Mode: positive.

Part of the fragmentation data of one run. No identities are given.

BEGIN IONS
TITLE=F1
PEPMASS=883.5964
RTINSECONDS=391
199.1313 1
215.1326 1
227.1280 2
879.5657 1
879.6490 3
880.0126 1
880.6423 1
881.4966 1
881.5616 2
883.5977 100
END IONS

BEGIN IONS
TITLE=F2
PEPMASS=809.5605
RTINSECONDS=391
89.0616 1
199.1349 1
332.2086 1
805.5250 12
805.6051 3
806.0113 2
806.5360 12
807.4684 4
807.5462 7
809.5598 100
END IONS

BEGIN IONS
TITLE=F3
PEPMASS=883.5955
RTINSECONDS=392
307.2677 1
879.5085 1
879.5446 1
879.6406 3
880.5717 1
880.6455 1
881.4687 1
881.5217 1
881.5693 1
883.5971 100
END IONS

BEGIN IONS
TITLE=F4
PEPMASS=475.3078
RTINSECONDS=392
89.0603 14
133.0878 12
166.0901 3
177.1134 3
221.1412 4
325.2693 6
472.2902 6
472.7974 6
473.3441 100
475.3078 82
END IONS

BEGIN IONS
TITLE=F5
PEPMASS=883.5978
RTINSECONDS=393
133.0842 1
879.5519 2
879.6367 2
880.0363 1
880.5372 1
880.5835 1
880.6540 1
881.5305 2
881.5810 1
883.5966 100
END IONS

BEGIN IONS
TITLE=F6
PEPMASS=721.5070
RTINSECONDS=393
133.0884 4
215.1260 2
717.4850 4
717.9498 5
718.4747 13
718.9572 2
719.4392 6
719.4742 7
719.9283 3
721.5073 100
END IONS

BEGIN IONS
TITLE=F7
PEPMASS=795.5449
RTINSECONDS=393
133.0869 1
177.1145 1
791.5044 1
791.5988 2
792.4762 1
792.5907 1
792.9818 1
793.4761 1
793.5350 1
795.5438 100
END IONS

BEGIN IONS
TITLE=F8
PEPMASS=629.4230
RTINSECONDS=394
89.0604 4
133.0870 5
177.1114 3
618.9026 3
626.3795 4
626.4896 2
626.9097 4
627.3911 4
627.9153 3
629.4192 100
END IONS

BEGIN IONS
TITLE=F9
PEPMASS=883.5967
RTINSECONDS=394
89.0605 2
133.0811 1
177.1155 1
879.5340 1
879.5728 1
879.6331 3
880.5421 2
880.6625 2
881.5825 1
883.5959 100
END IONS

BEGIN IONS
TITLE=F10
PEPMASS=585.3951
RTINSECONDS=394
85.1012 3
89.0604 7
133.0851 5
177.1141 4
323.2311 3
582.3649 4
582.8999 3
583.3610 4
583.3986 6
585.3921 100
END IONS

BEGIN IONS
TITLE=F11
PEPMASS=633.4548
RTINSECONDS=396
89.0582 3
133.0854 2
175.0949 1
213.2245 1
629.8995 2
630.3794 3
630.4283 13
630.9069 2
631.4268 8
633.4540 100
END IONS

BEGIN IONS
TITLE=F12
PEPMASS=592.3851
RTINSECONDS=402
89.0598 8
133.0872 6
177.1124 7
199.1254 2
221.1395 4
409.3485 3
589.4283 100
589.8975 8
590.4310 40
592.3799 77
END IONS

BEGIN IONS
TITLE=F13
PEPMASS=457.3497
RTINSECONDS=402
89.0581 2
133.0862 4
177.1143 2
207.1718 2
229.1579 1
303.2312 1
399.3142 1
439.3512 1
455.3492 6
457.3503 100
END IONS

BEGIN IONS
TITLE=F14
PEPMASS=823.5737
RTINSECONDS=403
89.0585 1
323.2596 1
819.5199 3
819.6241 3
820.0137 5
820.5171 4
820.6276 2
821.0190 2
821.5507 2
823.5735 100
END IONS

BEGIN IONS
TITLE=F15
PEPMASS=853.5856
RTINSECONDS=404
89.0578 1
131.0701 1
133.0865 1
307.2679 1
849.6179 1
849.6473 1
850.6321 1
851.4794 1
851.5409 1
853.5854 100
END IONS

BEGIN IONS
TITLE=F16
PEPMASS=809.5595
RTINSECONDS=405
89.0590 1
215.1284 1
805.5220 1
805.6042 2
805.9710 1
806.5283 1
806.6021 2
807.5309 2
807.6136 1
809.5590 100
END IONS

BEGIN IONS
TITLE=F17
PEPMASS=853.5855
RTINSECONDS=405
85.1007 1
177.1109 1
195.1365 1
215.1308 1
307.2632 1
849.5300 1
849.6322 2
851.5078 2
852.0034 1
853.5852 100
END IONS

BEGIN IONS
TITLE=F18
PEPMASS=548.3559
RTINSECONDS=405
85.1028 4
89.0606 17
133.0866 11
177.1113 8
271.2619 3
537.3660 3
545.4020 59
545.8491 7
546.4041 34
548.3545 100
END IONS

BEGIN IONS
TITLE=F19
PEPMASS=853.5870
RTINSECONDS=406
183.1192 1
307.2639 1
325.2228 1
849.5355 2
849.6319 2
850.5464 1
850.6496 1
851.5371 2
851.5673 2
853.5855 100
END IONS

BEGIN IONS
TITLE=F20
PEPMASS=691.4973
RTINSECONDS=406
89.0597 3
133.0870 3
210.1264 2
687.4401 5
687.9429 20
688.4415 16
688.9470 5
689.4317 4
689.4841 3
691.4954 100
END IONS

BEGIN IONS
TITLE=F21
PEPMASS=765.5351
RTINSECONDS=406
89.0605 1
133.0845 1
134.0885 1
761.5040 1
761.5883 1
762.4022 1
762.4985 1
763.4548 1
763.5062 1
765.5337 100
END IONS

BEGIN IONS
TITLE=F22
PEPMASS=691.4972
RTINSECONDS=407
89.0590 3
133.0836 2
687.4423 3
687.9423 17
688.4444 12
688.9446 2
689.4219 2
689.4565 2
689.5364 2
691.4951 100
END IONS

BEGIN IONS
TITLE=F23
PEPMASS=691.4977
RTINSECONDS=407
89.0607 1
133.0850 2
199.1259 1
227.1253 2
687.4431 2
687.9400 19
688.4399 12
688.9407 6
689.4855 2
691.4966 100
END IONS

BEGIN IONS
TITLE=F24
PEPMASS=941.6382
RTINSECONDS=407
89.0585 1
133.0839 1
177.1148 1
305.1469 1
937.5933 1
937.6752 4
938.6951 1
939.5668 1
939.6790 1
941.6376 100
END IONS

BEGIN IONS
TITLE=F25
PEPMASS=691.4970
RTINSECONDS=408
89.0580 2
133.0882 2
283.2679 1
457.2878 1
687.4391 3
687.9440 16
688.4384 14
688.9473 4
689.4408 3
691.4958 100
END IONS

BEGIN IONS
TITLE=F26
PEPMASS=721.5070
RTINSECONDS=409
89.0612 1
99.1185 1
133.0841 1
184.0731 1
718.4415 1
719.3994 2
719.4351 2
719.4886 1
719.5663 1
721.5069 100
END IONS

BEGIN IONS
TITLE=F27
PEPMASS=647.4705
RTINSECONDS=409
89.0593 2
133.0886 1
177.1134 1
283.2680 3
643.9144 24
644.4171 14
644.9221 4
645.3881 1
645.4509 2
647.4707 100
END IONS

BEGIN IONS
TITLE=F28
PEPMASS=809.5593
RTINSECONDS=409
133.0856 1
805.5187 1
805.6044 1
806.0204 1
806.5446 1
806.6073 1
807.4612 1
807.5471 1
807.9871 1
809.5587 100
END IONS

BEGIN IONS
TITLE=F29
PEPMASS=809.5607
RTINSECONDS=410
805.5033 1
805.6118 2
806.6162 1
807.4734 1
807.5181 1
809.5590 100
END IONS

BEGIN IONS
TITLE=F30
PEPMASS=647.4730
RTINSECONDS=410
89.0596 2
133.0841 2
184.0745 2
283.2657 2
643.4022 2
643.9148 26
644.4168 18
644.9209 5
645.4207 4
647.4706 100
END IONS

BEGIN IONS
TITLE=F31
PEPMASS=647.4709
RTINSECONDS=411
89.0595 4
133.0874 2
283.2589 3
284.2705 1
643.4169 1
643.9153 21
644.4166 13
644.9169 4
645.4124 2
647.4708 100
END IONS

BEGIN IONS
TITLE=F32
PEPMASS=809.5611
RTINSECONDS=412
805.5139 1
805.6089 2
806.6019 1
807.5343 1
809.5578 100
END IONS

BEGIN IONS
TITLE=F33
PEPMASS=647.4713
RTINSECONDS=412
89.0605 3
133.0864 4
177.1134 2
283.2651 4
643.4168 2
643.9171 19
644.4210 17
644.9144 4
645.4303 3
647.4695 100
END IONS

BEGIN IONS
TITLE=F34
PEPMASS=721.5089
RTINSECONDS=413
89.0614 1
309.2782 1
717.5441 1
717.9652 1
718.4715 1
719.4261 1
719.4818 1
721.5066 100
END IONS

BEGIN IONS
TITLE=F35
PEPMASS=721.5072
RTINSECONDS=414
184.0722 1
309.2820 1
717.4616 1
717.9625 1
718.4464 1
718.5834 1
719.4142 1
719.4777 1
721.5077 100
END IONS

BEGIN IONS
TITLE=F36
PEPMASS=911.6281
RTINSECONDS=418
177.1136 1
215.1269 1
907.5973 5
907.6609 2
908.5184 1
908.6004 3
908.6716 1
909.6075 2
909.6863 1
911.6271 100
END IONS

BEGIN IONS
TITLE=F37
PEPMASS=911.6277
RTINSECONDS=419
133.0903 1
199.1335 1
625.3396 1
907.5943 7
907.6710 3
908.5989 6
908.6659 2
909.6118 1
911.6268 100
END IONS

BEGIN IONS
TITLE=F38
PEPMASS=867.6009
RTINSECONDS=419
133.0871 1
283.2593 1
581.3131 1
863.5646 5
863.6528 2
864.5733 4
864.6495 2
865.5136 1
865.5849 2
867.6004 100
END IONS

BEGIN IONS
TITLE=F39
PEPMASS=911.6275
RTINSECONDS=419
89.0616 1
133.0872 1
215.1294 1
907.5954 8
907.6744 4
908.5997 5
908.6771 2
909.6049 2
911.6272 100
END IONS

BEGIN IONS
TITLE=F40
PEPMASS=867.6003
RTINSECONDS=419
133.0859 1
215.1241 1
863.5707 5
863.6448 2
864.5671 4
864.6520 1
865.5130 1
865.5721 2
867.6012 100
END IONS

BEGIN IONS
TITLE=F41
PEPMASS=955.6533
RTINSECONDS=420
89.0623 1
123.1159 1
133.0877 1
283.2663 1
951.6218 17
951.6989 3
952.6263 8
953.6304 4
955.6525 100
END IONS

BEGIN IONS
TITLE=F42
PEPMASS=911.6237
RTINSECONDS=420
89.0593 1
133.0854 1
177.1101 1
907.5939 9
907.6760 2
908.4988 1
908.6022 5
909.6084 3
909.6802 1
911.6263 100
END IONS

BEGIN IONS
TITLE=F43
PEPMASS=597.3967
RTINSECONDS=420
85.1021 7
89.0605 28
133.0866 28
177.1123 27
221.1394 6
265.2521 7
309.2791 100
310.2831 28
594.3668 11
594.8624 8
END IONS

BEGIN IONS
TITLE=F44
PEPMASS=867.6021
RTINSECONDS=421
309.2811 1
863.5663 7
863.6448 3
864.5718 5
864.6480 1
865.5148 1
865.5717 2
865.6728 1
867.6001 100
END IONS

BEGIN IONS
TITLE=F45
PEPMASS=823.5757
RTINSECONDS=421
89.0603 1
133.0845 1
283.2604 1
819.5449 4
819.6284 1
820.5526 3
820.6124 1
821.5528 2
823.5750 100
END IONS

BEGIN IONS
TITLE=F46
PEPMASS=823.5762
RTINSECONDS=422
89.0589 1
819.5414 5
819.6276 2
820.5448 4
820.6284 1
821.5502 2
823.5750 100
END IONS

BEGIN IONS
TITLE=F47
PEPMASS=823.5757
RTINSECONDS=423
89.0600 1
819.5435 5
819.6323 1
820.5511 4
820.6205 1
821.5537 2
821.6154 1
823.5748 100
END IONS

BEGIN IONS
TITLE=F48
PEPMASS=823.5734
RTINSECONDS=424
133.0880 1
819.5460 6
819.6218 2
820.5467 5
820.6269 1
821.5541 2
823.5746 100
END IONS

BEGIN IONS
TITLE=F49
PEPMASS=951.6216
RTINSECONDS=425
89.0616 2
133.0850 1
177.1129 1
283.2622 1
309.2811 1
310.2801 1
669.3658 2
947.6759 2
949.6078 1
951.6208 100
END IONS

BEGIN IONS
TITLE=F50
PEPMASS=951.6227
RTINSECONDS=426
89.0599 1
133.0850 2
177.1139 1
309.2811 2
669.3636 2
947.6754 2
948.6777 1
949.5947 1
949.6708 1
951.6216 100
END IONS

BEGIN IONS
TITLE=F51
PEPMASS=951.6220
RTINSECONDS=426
89.0593 1
133.0877 2
177.1126 1
309.2754 2
310.2820 2
669.3622 1
947.6814 1
948.6714 1
949.6020 1
951.6221 100
END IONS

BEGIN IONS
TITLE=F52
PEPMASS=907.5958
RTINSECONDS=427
133.0882 1
309.2790 2
310.2826 1
625.3378 1
845.6193 1
903.6428 2
904.6610 1
905.5547 1
905.6266 1
907.5946 100
END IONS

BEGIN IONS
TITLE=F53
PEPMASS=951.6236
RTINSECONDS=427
89.0596 1
133.0878 1
309.2770 2
310.2866 1
890.6417 1
930.6426 1
947.6724 3
948.6810 2
949.6625 1
951.6226 100
END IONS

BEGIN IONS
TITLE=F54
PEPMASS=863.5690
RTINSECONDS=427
89.0585 1
177.1118 1
183.2098 1
309.2781 1
310.2841 1
859.6151 1
860.6234 1
861.5394 1
861.6201 1
863.5691 100
END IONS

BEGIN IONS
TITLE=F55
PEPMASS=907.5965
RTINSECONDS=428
89.0619 1
133.0835 1
309.2768 1
310.2845 1
625.3409 1
845.6266 1
903.6591 2
904.6565 1
905.6636 1
907.5959 100
END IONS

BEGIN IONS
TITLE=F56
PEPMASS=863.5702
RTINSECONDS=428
87.0431 1
89.0604 1
133.0865 2
271.2670 1
309.2749 2
310.2819 1
581.3199 2
860.4937 1
861.5681 1
863.5693 100
END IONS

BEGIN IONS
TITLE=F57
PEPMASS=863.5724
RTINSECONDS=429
89.0614 1
133.0843 1
177.1106 1
309.2813 1
310.2822 1
581.3185 1
859.5305 1
860.6144 2
861.5592 1
863.5702 100
END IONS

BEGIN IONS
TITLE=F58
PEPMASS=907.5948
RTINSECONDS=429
89.0599 1
133.0847 1
177.1126 1
309.2785 2
310.2818 1
625.3398 1
903.6567 2
904.6599 1
905.5544 1
907.5952 100
END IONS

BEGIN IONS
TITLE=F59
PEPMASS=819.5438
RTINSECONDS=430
89.0604 1
133.0865 2
177.1133 2
309.2705 1
329.3041 1
537.2853 1
757.5732 1
815.6118 1
817.5240 2
819.5434 100
END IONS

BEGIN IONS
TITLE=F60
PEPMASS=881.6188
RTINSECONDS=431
133.0847 2
307.2654 1
309.2802 8
310.2801 1
819.5451 1
877.5546 6
877.6595 2
878.5527 5
879.5557 2
881.6163 100
END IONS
